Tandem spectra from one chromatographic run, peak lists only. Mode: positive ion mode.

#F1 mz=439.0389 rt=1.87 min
strong (>30%): 96.9222 365.1054
medium (5-30%): 112.8960 185.0421 203.0525 381.0793

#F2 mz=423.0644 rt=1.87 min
strong (>30%): 365.1055
medium (5-30%): 185.0422 203.0527

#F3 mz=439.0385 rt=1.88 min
strong (>30%): 96.9223 365.1056
medium (5-30%): 185.0422 203.0527 381.0793

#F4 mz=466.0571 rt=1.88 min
strong (>30%): 365.1054
medium (5-30%): 123.9410 185.0421 203.0526 381.0792

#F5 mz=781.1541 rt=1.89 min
strong (>30%): 96.9223 365.1058 381.0791
medium (5-30%): 439.0382

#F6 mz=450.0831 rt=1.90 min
strong (>30%): 365.1056
medium (5-30%): 185.0421 203.0527

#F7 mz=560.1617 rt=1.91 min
strong (>30%): 365.1055
medium (5-30%): 185.0422 203.0527 218.0458
weak (<5%): 152.0568

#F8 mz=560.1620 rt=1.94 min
strong (>30%): 365.1055
medium (5-30%): 185.0421 203.0526 218.0458

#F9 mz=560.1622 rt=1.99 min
strong (>30%): 365.1056
medium (5-30%): 185.0416 203.0530 218.0456

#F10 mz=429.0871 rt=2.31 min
strong (>30%): 266.9978 369.0297
medium (5-30%): 242.9981 278.9978 285.0085 309.0083 321.0089 351.0192
weak (<5%): 224.9876 285.0452 293.0138

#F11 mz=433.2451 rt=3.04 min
strong (>30%): 70.0658 197.0922 213.1235
medium (5-30%): 105.0706 122.0972 312.1552

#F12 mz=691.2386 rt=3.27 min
strong (>30%): 383.1311
medium (5-30%): 245.0511 305.1088 331.0964 485.1901
weak (<5%): 365.1094 449.1509

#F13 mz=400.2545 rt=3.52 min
strong (>30%): 59.0500 117.0913 193.1436
medium (5-30%): 175.1331
weak (<5%): 57.0344

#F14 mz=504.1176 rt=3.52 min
strong (>30%): 150.0219 152.0377
medium (5-30%): 86.0606 86.0971 134.0271 270.0433 486.1063
weak (<5%): 330.0635

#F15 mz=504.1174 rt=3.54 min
strong (>30%): 150.0221 152.0376
medium (5-30%): 86.0970 134.0272 270.0430 486.1054
weak (<5%): 86.0607

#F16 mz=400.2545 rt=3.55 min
strong (>30%): 59.0500 117.0914 193.1436
medium (5-30%): 175.1329
weak (<5%): 163.1231

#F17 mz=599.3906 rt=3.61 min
strong (>30%): 216.1233 599.3903
medium (5-30%): 184.1697 298.2014 302.1965 499.3020
weak (<5%): 84.0816 123.1173 159.0655 202.1073 242.1402 459.2715

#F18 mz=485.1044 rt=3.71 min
strong (>30%): 485.1064
medium (5-30%): 83.0500 86.0972 121.0619 149.0749 163.0482 181.0857 183.1137 201.1226 279.0555 355.1361 381.0864 441.1152 441.9875 467.1870

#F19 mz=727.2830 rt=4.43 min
strong (>30%): 339.0978 659.2337
medium (5-30%): 285.1240 295.1082 303.1344 321.0869 329.1150 371.1238 389.1349 425.1317 615.2510 677.2461
weak (<5%): 194.8236 313.1180 316.9153 357.1091 379.1318 641.2177

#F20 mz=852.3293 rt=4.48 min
strong (>30%): 197.0811 314.1388 329.1370
medium (5-30%): 121.0659 137.0603 155.0710 164.0708 165.0907 167.0712 177.0548 179.0712 181.0861 269.1181 301.1436 327.1224 330.1345
weak (<5%): 85.0295 111.8867 165.0553 169.0866 661.3665 685.1999

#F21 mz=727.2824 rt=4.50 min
strong (>30%): 339.0977 659.2349
medium (5-30%): 285.1232 295.1080 303.1342 313.1185 389.1344 425.1356 615.2465 641.2278 677.2453
weak (<5%): 321.0883 357.1074 381.1458

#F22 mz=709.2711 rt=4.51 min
strong (>30%): 295.1081 339.0981 659.2336
medium (5-30%): 135.1616 160.0625 257.1282 285.1238 303.1348 313.1196 321.0862 360.1567 381.1459 425.1333 615.2444 641.2175 709.2629

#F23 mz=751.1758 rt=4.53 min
strong (>30%): 309.0640 327.0751 351.0749 369.0862
medium (5-30%): 70.0659 350.0904 395.0659 411.0955

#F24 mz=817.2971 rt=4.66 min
strong (>30%): 197.0810
medium (5-30%): 137.0598 162.0221 165.0909 177.0549 179.0486 233.0595 301.1429 308.0915 314.1390 329.1381 353.0802 490.1648
weak (<5%): 121.0651 155.0704 165.0547 269.1181 544.1734

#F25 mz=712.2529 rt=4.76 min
strong (>30%): 712.2576
medium (5-30%): 203.0683 336.1209 351.1051 352.1150 498.1750 550.2045
weak (<5%): 186.0528 189.0523 215.0316 220.0705 335.1109 337.0879 341.1130 342.1165 350.1365 373.1394 374.1433 382.1239 515.1771 532.1951 662.2527

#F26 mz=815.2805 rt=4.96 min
strong (>30%): 149.0597 153.0546 179.0485 195.0653 308.0910 345.1333
medium (5-30%): 76.0222 162.0217 165.0549 233.0593 339.1226
weak (<5%): 121.0655 164.0712 303.1231 508.2037

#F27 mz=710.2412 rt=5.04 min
strong (>30%): 351.1047 710.2414
medium (5-30%): 335.1098 352.1152 498.1743 548.1894
weak (<5%): 160.0732 189.0516 336.1200 337.0889 396.1398 514.1730 515.1768

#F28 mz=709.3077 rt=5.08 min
strong (>30%): 520.2081 552.2343
medium (5-30%): 355.1285 367.1287 488.1815
weak (<5%): 474.1648 627.2449

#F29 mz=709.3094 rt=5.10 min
strong (>30%): 520.2093
medium (5-30%): 355.1285 367.1300 474.1665 488.1822 552.2366 627.2449

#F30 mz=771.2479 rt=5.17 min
strong (>30%): 609.1941 771.2421
medium (5-30%): 70.0658 337.0896 369.0944 383.1103 545.1658 559.1807
weak (<5%): 413.1245

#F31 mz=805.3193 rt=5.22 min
strong (>30%): 121.0651 201.0548 272.1281 325.1069 354.1342 460.1763 462.1913 488.1713
medium (5-30%): 177.0549 297.1127 323.0919 338.1378 364.1173 624.2448 650.2274
weak (<5%): 85.0291 164.0708 175.0756 291.0645 299.1287 625.2537

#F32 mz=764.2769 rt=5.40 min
strong (>30%): 195.0653 345.0968 372.1201 389.1220 390.1314
medium (5-30%): 139.0747 153.0546 180.0782 181.0863 191.0704 197.0813 199.0908 209.0826 239.0929 319.1169 329.1025 371.1150 404.9536 585.1950
weak (<5%): 129.0622 183.7883

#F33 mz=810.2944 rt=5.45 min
strong (>30%): 451.1583 810.2907
medium (5-30%): 173.0864 352.1148 384.9334 397.0915 437.1422 466.9300 468.4969 548.1902 598.2269 734.0393

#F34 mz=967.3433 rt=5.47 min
strong (>30%): 507.2206 643.2376 669.2728 805.2894 967.3404
medium (5-30%): 321.0606 371.2054 397.1846 533.2045 695.2474 964.1050
weak (<5%): 70.0658 251.1630 620.0509 787.2188 949.3207

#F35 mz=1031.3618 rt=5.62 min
strong (>30%): 621.2557
medium (5-30%): 194.0803 485.2401 869.3094

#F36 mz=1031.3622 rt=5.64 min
strong (>30%): 621.2556
medium (5-30%): 194.0815 485.2404 869.3085

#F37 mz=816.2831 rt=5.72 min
strong (>30%): 352.1155 455.1316 816.2841
medium (5-30%): 220.0709 439.1353 441.1156 481.1111 550.2037 602.2021
weak (<5%): 173.0212 189.0523

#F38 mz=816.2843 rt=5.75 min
strong (>30%): 352.1152 455.1310 816.2823
medium (5-30%): 82.8954 132.1127 189.0541 287.1768 439.1364 441.1167 602.2008 628.9793 746.0820
weak (<5%): 71.0291 193.8709

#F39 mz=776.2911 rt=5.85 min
strong (>30%): 221.0807 237.0763 303.1229 358.1645
medium (5-30%): 63.0640 70.9796 105.0338 121.0651 179.0718 249.0748 327.1227 329.1383 468.2081 754.8062

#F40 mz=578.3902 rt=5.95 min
strong (>30%): 317.2481 335.2582 353.2686
medium (5-30%): 95.0863 193.1230 207.1389 229.1435 243.1593 255.1954 299.2368 371.2819 578.3914
weak (<5%): 123.1173 127.1125 135.1169 165.1276

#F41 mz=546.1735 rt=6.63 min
strong (>30%): 188.0445 220.0341 351.1078 383.0982 546.1744
medium (5-30%): 104.1078 150.8772 158.0584 184.0740 203.0559 215.0324 219.0637 224.1527 232.0582 336.6545 336.6925 372.0709 405.3036 504.1617
weak (<5%): 59.9519 85.1085

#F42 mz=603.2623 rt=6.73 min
strong (>30%): 273.0943 603.2616
medium (5-30%): 255.0838 371.1675
weak (<5%): 82.8832 82.8894 108.9853 161.9809 191.0279 196.0736 313.8944 336.6805 353.1565 432.7662 519.0618

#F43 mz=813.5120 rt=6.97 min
strong (>30%): 519.2924 813.5132
medium (5-30%): 184.0739 357.7607 535.2883 745.9292
weak (<5%): 79.1019 81.9554 82.8814 115.1572 258.8008 450.8465

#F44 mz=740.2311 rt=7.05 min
strong (>30%): 355.1030 382.1022 545.1669 740.2320
medium (5-30%): 259.0820 354.1079 383.1112 409.0911 414.0928 426.1138 438.1220 458.1353 517.1720 557.3234 577.1537 599.5043 698.2177
weak (<5%): 95.0859 180.1751 201.0522 328.1609 358.8504

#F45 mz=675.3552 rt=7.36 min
strong (>30%): 347.1304
medium (5-30%): 259.0629 365.1411 388.1571

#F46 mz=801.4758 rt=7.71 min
strong (>30%): 801.4750
medium (5-30%): 184.0735 333.2032 491.2622 551.2827
weak (<5%): 61.0292 81.0704 85.0291 91.0394 93.0704 95.0861 185.0770 307.2271 519.2933 523.2497 639.4215 703.4022

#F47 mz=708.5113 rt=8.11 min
strong (>30%): 495.2661 551.3287 607.3912 663.4534
medium (5-30%): 439.2025

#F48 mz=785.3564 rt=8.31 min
strong (>30%): 184.0735 455.1885 785.3567
medium (5-30%): 395.1709 491.2639
weak (<5%): 191.0326

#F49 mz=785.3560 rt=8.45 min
strong (>30%): 184.0734 329.0842
medium (5-30%): 335.1468 479.2617 785.3564
weak (<5%): 185.0769

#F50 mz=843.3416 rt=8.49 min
strong (>30%): 843.3402
medium (5-30%): 60.0455 62.0770 117.1219 184.0736 593.8624 662.6127 663.6123 747.2906

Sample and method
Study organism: Viridiplantae
Instrument: Orbitrap Fusion
Setting: botanical garden, adult live plants
Data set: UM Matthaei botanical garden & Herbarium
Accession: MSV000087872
